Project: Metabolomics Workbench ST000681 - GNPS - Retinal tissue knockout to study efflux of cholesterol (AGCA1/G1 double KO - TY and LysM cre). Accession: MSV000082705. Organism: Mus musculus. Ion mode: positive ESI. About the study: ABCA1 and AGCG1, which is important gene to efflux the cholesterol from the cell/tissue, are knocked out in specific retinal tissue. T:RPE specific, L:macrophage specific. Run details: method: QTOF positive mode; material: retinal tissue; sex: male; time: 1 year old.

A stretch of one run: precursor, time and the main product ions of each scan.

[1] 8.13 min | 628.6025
Mass | INTENSITY
---: | ---:
540.5346 | 999
628.5964 | 950
262.2530 | 204
411.3475 | 159
439.3787 | 87
311.2935 | 67
256.2631 | 64
610.5909 | 46
540.4306 | 45

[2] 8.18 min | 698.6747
Mass | INTENSITY
---: | ---:
698.6767 | 999
553.4594 | 575
475.4136 | 543
548.5053 | 404
419.3528 | 404
589.5328 | 368
59.0629 | 170
589.4576 | 121
535.5396 | 85
589.3246 | 66
553.3412 | 47
589.5932 | 45
589.4846 | 44
536.5397 | 35
264.2651 | 28
581.5525 | 26
88.1120 | 26
583.5380 | 25
531.4837 | 25

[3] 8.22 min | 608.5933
Mass | INTENSITY
---: | ---:
449.3406 | 999
478.3932 | 906
590.5941 | 227
366.2642 | 225
478.4922 | 167
608.5933 | 157
250.2605 | 136
264.2752 | 135
380.2738 | 102
572.5865 | 92
478.4384 | 91
366.2769 | 82
590.5591 | 70
380.2493 | 62
366.2501 | 61
363.3068 | 61
478.2998 | 56
449.4651 | 54
387.9084 | 50
380.2964 | 50
59.0622 | 49
590.6246 | 46

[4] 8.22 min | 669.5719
Mass | INTENSITY
---: | ---:
449.3419 | 999
478.3860 | 617
366.2685 | 339
478.4050 | 284
590.5985 | 281
250.2576 | 211
264.2717 | 175
608.5698 | 159
464.3737 | 150
59.0641 | 120
590.5727 | 117
590.6216 | 83
608.5085 | 79
363.2988 | 71
608.3992 | 66
268.2614 | 61
667.4197 | 55
279.0898 | 54
380.2575 | 52
591.3846 | 52
380.2809 | 42

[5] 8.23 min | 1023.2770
Mass | INTENSITY
---: | ---:
946.7289 | 999
184.0741 | 132

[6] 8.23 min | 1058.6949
Mass | INTENSITY
---: | ---:
1046.7600 | 999
1047.7617 | 103
184.0738 | 70
1048.7666 | 63

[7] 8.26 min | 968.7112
Mass | INTENSITY
---: | ---:
968.7081 | 999
664.5867 | 168
629.5520 | 112
341.3056 | 102
909.6378 | 92
647.5576 | 79
363.2914 | 67
785.6429 | 62
664.4586 | 50
289.2528 | 19
608.3965 | 16
552.3274 | 13
496.2666 | 9
271.2408 | 7

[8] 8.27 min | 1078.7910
Mass | INTENSITY
---: | ---:
1020.7410 | 999
968.7102 | 925
1078.7830 | 386
909.6329 | 95
785.6396 | 60
184.0728 | 58

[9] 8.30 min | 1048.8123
Mass | INTENSITY
---: | ---:
184.0736 | 999
185.0766 | 382
1045.4170 | 379
972.7476 | 212
1031.7919 | 207
1043.7365 | 166
652.5364 | 124
186.0781 | 116
651.5325 | 62
282.2792 | 50

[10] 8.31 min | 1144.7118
Mass | INTENSITY
---: | ---:
1144.7280 | 999
1053.7668 | 750
1048.7607 | 341

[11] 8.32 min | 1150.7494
Mass | INTENSITY
---: | ---:
1144.7251 | 999
1150.7439 | 975
1068.7419 | 545
1053.7587 | 183
1048.7620 | 92
1009.6639 | 54

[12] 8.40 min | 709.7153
Mass | INTENSITY
---: | ---:
681.6691 | 999
709.7132 | 727
88.1131 | 199
672.6147 | 194
664.4609 | 180
604.6016 | 111
675.5323 | 55
622.6141 | 53

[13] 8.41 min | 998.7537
Mass | INTENSITY
---: | ---:
998.7570 | 999
709.7133 | 172
681.6689 | 109
184.0735 | 90
604.6037 | 24
664.4592 | 19
672.6148 | 19
622.6112 | 8
675.5381 | 7

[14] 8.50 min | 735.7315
Mass | INTENSITY
---: | ---:
706.6813 | 999
735.7327 | 403
630.6188 | 366
184.0722 | 216
648.6299 | 111
88.1127 | 73
706.5400 | 63

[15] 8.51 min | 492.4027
Mass | INTENSITY
---: | ---:
102.1282 | 999
352.3559 | 280
492.4057 | 261
415.2785 | 174
415.2090 | 57
352.2296 | 50
464.3056 | 45
464.3841 | 45
419.2401 | 44
363.1750 | 42

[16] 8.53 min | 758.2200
Mass | INTENSITY
---: | ---:
758.2224 | 999
503.1083 | 129
299.0625 | 114
429.0895 | 87
359.0284 | 53
355.0704 | 51
415.0363 | 49
281.0516 | 42
413.2679 | 37
239.0947 | 21
341.0190 | 18
691.4193 | 14
221.0843 | 13
301.1416 | 11
225.0428 | 10
149.0438 | 10
344.9767 | 9
295.1054 | 7
755.8054 | 7
741.1987 | 6

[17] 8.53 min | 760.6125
Mass | INTENSITY
---: | ---:
758.2241 | 999
299.0623 | 224
184.0733 | 193
503.1065 | 171
359.0282 | 135
429.0894 | 117
415.0373 | 84
355.0714 | 69
239.0957 | 44
505.1095 | 40

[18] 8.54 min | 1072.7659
Mass | INTENSITY
---: | ---:
1072.7693 | 999
760.5882 | 449
761.2206 | 197
760.2187 | 190
758.2239 | 129
184.0736 | 64
1013.6907 | 51
889.6933 | 28
299.0609 | 24
505.1088 | 20

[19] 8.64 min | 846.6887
Mass | INTENSITY
---: | ---:
846.6843 | 999
184.0725 | 194
788.6207 | 151
661.6147 | 17

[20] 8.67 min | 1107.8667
Mass | INTENSITY
---: | ---:
1049.7773 | 999
1074.7917 | 305
184.0735 | 52
1048.7744 | 51

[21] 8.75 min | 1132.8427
Mass | INTENSITY
---: | ---:
1096.7738 | 999
1074.7892 | 526
1132.8517 | 231
1037.6982 | 131
913.7066 | 77

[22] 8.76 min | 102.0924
Mass | INTENSITY
---: | ---:
60.0472 | 999
60.0840 | 429
58.0685 | 97
74.0986 | 62

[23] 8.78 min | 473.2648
Mass | INTENSITY
---: | ---:
473.2641 | 999
391.2845 | 573
59.0622 | 569
415.2708 | 532
149.0225 | 486
415.2193 | 229
279.1591 | 131
167.0341 | 70
415.3290 | 51

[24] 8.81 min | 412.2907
Mass | INTENSITY
---: | ---:
366.2648 | 999
301.1416 | 908
279.0913 | 155
337.2208 | 100
337.2075 | 85
395.2661 | 68
59.0530 | 60
175.1345 | 51
87.0449 | 43

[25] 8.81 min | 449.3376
Mass | INTENSITY
---: | ---:
413.2671 | 999
59.0631 | 515
449.3362 | 205
301.1421 | 121
366.2627 | 90

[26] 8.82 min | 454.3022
Mass | INTENSITY
---: | ---:
413.2662 | 999
449.3403 | 307
301.1429 | 121
366.2617 | 94
454.3040 | 57

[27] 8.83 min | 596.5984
Mass | INTENSITY
---: | ---:
478.3912 | 999
413.2655 | 512
492.4057 | 378
449.3324 | 186
313.2782 | 148
565.5450 | 118
579.5746 | 110
565.5682 | 71
301.1410 | 69
583.5328 | 64
464.3650 | 60
464.3859 | 53
529.5284 | 53
478.3206 | 51
363.1785 | 44
492.3785 | 44
475.3182 | 43
449.3532 | 40

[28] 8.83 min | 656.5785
Mass | INTENSITY
---: | ---:
605.5557 | 999
478.3913 | 563
605.3192 | 446
413.2633 | 404
492.4000 | 198
656.5862 | 140
279.1190 | 119
439.3702 | 107
449.3281 | 106
573.5641 | 87
605.6170 | 87
596.5879 | 71
596.4748 | 65
313.2718 | 60
223.0523 | 60
565.5736 | 57
591.3842 | 53
583.5023 | 53
271.1939 | 50
495.4318 | 49
363.1791 | 49
335.1844 | 47

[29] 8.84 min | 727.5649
Mass | INTENSITY
---: | ---:
656.6536 | 999
605.5487 | 601
478.3920 | 382
413.2694 | 231
656.5901 | 206
439.3746 | 172
605.3230 | 129
565.5643 | 116
449.3406 | 100
605.4665 | 96
197.0820 | 78
492.4034 | 73
605.5952 | 67
656.5204 | 61
596.5672 | 61
495.4366 | 60
369.2999 | 59
313.2711 | 57
279.1156 | 54
605.6296 | 54
596.5005 | 53
656.4086 | 52

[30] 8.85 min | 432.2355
Mass | INTENSITY
---: | ---:
383.3312 | 999
149.0228 | 702
301.1428 | 502
119.0854 | 495
415.2171 | 366
135.0806 | 154
281.1353 | 73
415.2492 | 63
432.2414 | 59
133.0884 | 52
175.1107 | 48
154.1197 | 45
383.2128 | 44
383.2733 | 44

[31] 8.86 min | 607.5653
Mass | INTENSITY
---: | ---:
301.1418 | 999
607.5661 | 281
579.5375 | 187
579.2925 | 97
383.3323 | 66

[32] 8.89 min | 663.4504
Mass | INTENSITY
---: | ---:
663.4546 | 999
632.6354 | 996
264.2698 | 633
607.3879 | 344
495.2684 | 263
551.3323 | 260
614.6262 | 90
439.2043 | 82
282.2822 | 77
252.2695 | 74
368.3900 | 42

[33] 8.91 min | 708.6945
Mass | INTENSITY
---: | ---:
672.6252 | 999
663.4508 | 584
708.7006 | 377
607.3928 | 148
551.3297 | 109
495.2697 | 98
59.0631 | 75
680.4778 | 70

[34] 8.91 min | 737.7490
Mass | INTENSITY
---: | ---:
672.6290 | 999
708.6983 | 840
663.4573 | 474
737.7499 | 229
607.3972 | 173
708.4194 | 129
551.3264 | 104
495.2734 | 95
708.6063 | 88
632.6328 | 83
680.4800 | 80
88.1122 | 76
680.5927 | 46

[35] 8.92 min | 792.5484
Mass | INTENSITY
---: | ---:
792.5532 | 999
651.5317 | 872
672.6268 | 426
708.6974 | 398
737.7455 | 221
663.4556 | 199
737.5853 | 152
734.5668 | 138
737.6445 | 65
607.3963 | 63
579.5387 | 58
184.0734 | 52
702.5716 | 47
495.2735 | 46
720.5222 | 43
632.6290 | 41
737.5364 | 39
551.3245 | 37
708.6232 | 36

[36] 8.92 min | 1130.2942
Mass | INTENSITY
---: | ---:
1130.2990 | 999
792.5577 | 192
371.1010 | 172
651.5350 | 158
445.1201 | 117
355.0710 | 93
429.0876 | 73
672.6260 | 39
708.6987 | 33
734.5705 | 25
519.1391 | 23
737.7476 | 23
359.0310 | 22
299.0623 | 21
503.1080 | 16
663.4609 | 15
792.6733 | 12
297.0822 | 10
737.5850 | 9
1072.7814 | 8
607.3988 | 8

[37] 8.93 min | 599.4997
Mass | INTENSITY
---: | ---:
599.5051 | 999
380.2731 | 347
149.0240 | 278
380.2952 | 156
279.1529 | 96
345.3871 | 71
205.0859 | 62
59.0637 | 59
380.2004 | 56
208.1037 | 55
81.0721 | 43
380.1888 | 19
380.2156 | 19
345.9710 | 18
251.0419 | 15

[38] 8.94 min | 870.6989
Mass | INTENSITY
---: | ---:
832.2416 | 999
355.0703 | 272
299.0609 | 111
870.6971 | 74
429.0890 | 51
239.0947 | 49
503.1112 | 46
359.0288 | 44
415.0378 | 40

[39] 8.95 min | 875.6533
Mass | INTENSITY
---: | ---:
873.2676 | 999
875.6518 | 106
832.2390 | 52

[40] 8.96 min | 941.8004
Mass | INTENSITY
---: | ---:
873.2686 | 999
941.8028 | 560
876.2650 | 526
875.6620 | 298
875.2657 | 253
184.0731 | 147
788.6180 | 46

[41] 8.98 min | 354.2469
Mass | INTENSITY
---: | ---:
149.0230 | 999
274.2751 | 833
337.2245 | 291
59.0520 | 213
274.1708 | 144
205.0149 | 109
163.9777 | 88
175.1307 | 86
309.2247 | 80
181.9795 | 79
74.1004 | 79
87.0460 | 72
257.1674 | 63
203.1303 | 56
75.0990 | 54
256.2719 | 52
117.0878 | 49
88.1147 | 49
319.2059 | 47
274.1355 | 43
167.0369 | 42

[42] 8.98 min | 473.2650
Mass | INTENSITY
---: | ---:
59.0630 | 999
473.2650 | 962
415.2750 | 555
274.2762 | 415
337.2255 | 312
415.2170 | 283
149.0224 | 183
309.2274 | 155
205.0122 | 141
274.1689 | 128
354.2627 | 106
181.9836 | 104
221.1288 | 73
354.2792 | 66
354.3634 | 66
175.1316 | 65
149.0371 | 62
415.3008 | 62
339.1936 | 52
135.0823 | 49
303.1409 | 49
239.1650 | 43

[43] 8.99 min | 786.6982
Mass | INTENSITY
---: | ---:
762.5999 | 999
184.0737 | 378
478.3914 | 235
786.7065 | 141
473.2723 | 53

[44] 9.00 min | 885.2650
Mass | INTENSITY
---: | ---:
834.5983 | 999
762.5942 | 477
834.2379 | 291
184.0726 | 199
835.2385 | 160
786.6088 | 156
786.7046 | 101
478.3900 | 74
885.2580 | 63
355.0685 | 58
357.0685 | 45
356.0753 | 41

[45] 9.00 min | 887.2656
Mass | INTENSITY
---: | ---:
834.5948 | 999
762.5991 | 390
834.2383 | 192
835.2441 | 158
786.5975 | 140
786.6987 | 111
834.2643 | 79
478.3907 | 72
184.0749 | 71
885.2689 | 69
355.0751 | 55
885.6838 | 52
887.2561 | 46
834.5099 | 43

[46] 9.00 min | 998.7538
Mass | INTENSITY
---: | ---:
998.7552 | 999
834.5951 | 241
762.5994 | 106
834.2430 | 73
835.2461 | 48
939.6818 | 45
815.6801 | 27
786.6099 | 22
786.7021 | 21
887.5773 | 15
478.3934 | 13
887.2503 | 13
786.5773 | 12
885.7867 | 11
786.5231 | 11
184.0715 | 10
887.6476 | 10

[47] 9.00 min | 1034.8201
Mass | INTENSITY
---: | ---:
998.7570 | 999
834.5958 | 169
976.7701 | 143
1034.8195 | 83
939.6862 | 79
815.6915 | 63
762.6030 | 50

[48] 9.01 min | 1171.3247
Mass | INTENSITY
---: | ---:
998.7565 | 999
976.7714 | 317
834.6089 | 109
1034.8132 | 91
1171.3158 | 67
815.6869 | 59
762.5911 | 47
939.6642 | 44

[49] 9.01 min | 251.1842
Mass | INTENSITY
---: | ---:
149.0226 | 999
59.0523 | 922
121.0334 | 237
121.0390 | 173
117.0935 | 149
121.0268 | 130
72.0862 | 100
149.0630 | 72
57.0361 | 59
175.1344 | 52

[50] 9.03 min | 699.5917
Mass | INTENSITY
---: | ---:
647.4583 | 999
666.6050 | 748
699.5928 | 156
579.5376 | 72
601.5131 | 69
596.6008 | 48

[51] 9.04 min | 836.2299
Mass | INTENSITY
---: | ---:
734.5707 | 999
782.5668 | 570
651.5328 | 401
836.2346 | 390
647.4617 | 308
666.6047 | 237
184.0721 | 202
699.4896 | 158
699.5976 | 70
601.5287 | 45

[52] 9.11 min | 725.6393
Mass | INTENSITY
---: | ---:
725.6442 | 999
59.0628 | 124
627.5313 | 83
335.1234 | 75
413.2636 | 54
362.2815 | 41
361.2710 | 31
365.2641 | 27
708.6904 | 26
665.4588 | 25
287.2350 | 24
666.5097 | 24
542.4925 | 22
666.4736 | 22
627.5646 | 22
690.6894 | 22
364.2618 | 18
644.6074 | 16
584.5129 | 14
690.6523 | 14
421.2832 | 14
369.3612 | 13

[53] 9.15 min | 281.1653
Mass | INTENSITY
---: | ---:
151.0289 | 999
150.0265 | 882
149.0235 | 598
274.2741 | 153
207.0924 | 137
281.1666 | 109
206.0874 | 65
123.0343 | 44
122.0315 | 41

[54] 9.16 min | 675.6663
Mass | INTENSITY
---: | ---:
640.6251 | 999
360.3503 | 668
642.4717 | 598
642.8746 | 365
641.6910 | 359
642.0816 | 272
642.6658 | 188
642.2991 | 164
638.5883 | 120
675.6633 | 115
658.6367 | 94
281.2833 | 66
642.1187 | 61
641.9131 | 58

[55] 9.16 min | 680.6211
Mass | INTENSITY
---: | ---:
680.6180 | 999
640.6265 | 80
678.4548 | 60
360.3508 | 30
663.4509 | 22
645.6440 | 11
607.3863 | 7
281.2834 | 5

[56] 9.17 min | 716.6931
Mass | INTENSITY
---: | ---:
680.6211 | 999
716.6919 | 625
59.0633 | 203

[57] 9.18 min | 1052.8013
Mass | INTENSITY
---: | ---:
1052.8033 | 999
834.5967 | 618
716.6912 | 369
680.6187 | 171
184.0731 | 149

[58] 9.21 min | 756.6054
Mass | INTENSITY
---: | ---:
696.5950 | 999
756.6085 | 825
355.2527 | 142
643.6397 | 63

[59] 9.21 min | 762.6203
Mass | INTENSITY
---: | ---:
762.6119 | 999
680.6231 | 982
756.6098 | 604
696.5935 | 418
184.0736 | 138
355.2526 | 104
702.6046 | 61

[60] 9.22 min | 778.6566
Mass | INTENSITY
---: | ---:
680.6251 | 999
762.6136 | 854
756.6125 | 152
696.5911 | 115
778.6551 | 114
743.6233 | 94
184.0730 | 70
702.6063 | 51
